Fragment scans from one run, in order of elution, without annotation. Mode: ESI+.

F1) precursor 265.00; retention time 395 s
256.004 (3550)
241.988 (9999)
237.994 (226)
223.978 (4869)
196.967 (219)

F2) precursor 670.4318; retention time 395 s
670.434 (1992)
653.427 (1907)
652.423 (9999)
639.410 (478)
638.408 (2663)
501.360 (459)
483.349 (405)
470.335 (333)
469.333 (2529)
451.322 (899)
433.313 (322)
231.139 (339)
223.170 (850)
213.128 (270)
205.159 (823)
187.149 (330)
185.133 (227)
175.149 (205)
153.074 (211)
152.071 (5873)
135.064 (242)
134.061 (7807)

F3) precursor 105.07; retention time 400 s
105.071 (979)
61.085 (605)
60.082 (9999)
58.066 (763)

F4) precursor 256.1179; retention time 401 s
256.119 (5087)
238.108 (284)
220.097 (204)
177.055 (457)
137.060 (387)
90.056 (1278)
60.046 (9999)

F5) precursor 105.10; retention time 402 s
61.085 (682)
60.082 (9999)
59.074 (331)
58.066 (989)

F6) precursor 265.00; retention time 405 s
256.004 (3715)
241.988 (9999)
223.978 (4583)
84.045 (389)

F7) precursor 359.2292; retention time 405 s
359.231 (3415)
342.201 (696)
341.220 (2900)
296.198 (205)
260.161 (556)
246.145 (1136)
228.135 (2246)
213.161 (1305)
211.108 (486)
210.124 (856)
200.140 (1094)
192.111 (478)
191.107 (1601)
189.124 (209)
185.166 (2491)
183.114 (1127)
182.129 (1348)
171.113 (381)
147.077 (9999)
132.103 (2661)
130.051 (1520)
118.087 (489)
86.097 (4287)
72.082 (1130)

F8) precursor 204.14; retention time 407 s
149.024 (231)
102.092 (306)
87.101 (1115)
86.097 (9999)

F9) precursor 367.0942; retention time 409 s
351.135 (419)
350.170 (205)
309.041 (1017)
207.114 (541)
156.077 (460)
136.076 (739)
86.097 (348)
59.062 (9999)

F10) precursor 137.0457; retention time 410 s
137.046 (9999)
111.053 (84)
109.065 (87)
94.041 (94)
63.018 (83)
59.074 (92)

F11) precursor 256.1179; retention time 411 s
256.119 (5136)
238.108 (308)
177.055 (341)
137.060 (356)
90.056 (1351)
60.045 (9999)

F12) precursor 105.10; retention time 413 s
61.085 (585)
60.082 (9999)
58.066 (1071)

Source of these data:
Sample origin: Avena barbata
Acquired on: Q Exactive
Preparation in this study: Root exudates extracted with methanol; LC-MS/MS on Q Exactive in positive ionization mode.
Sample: method: positive mode, MS/MS, Q Exactive; material: root exudate; setting: hydroponic culture; extract: methanol; time: 9 weeks
Title: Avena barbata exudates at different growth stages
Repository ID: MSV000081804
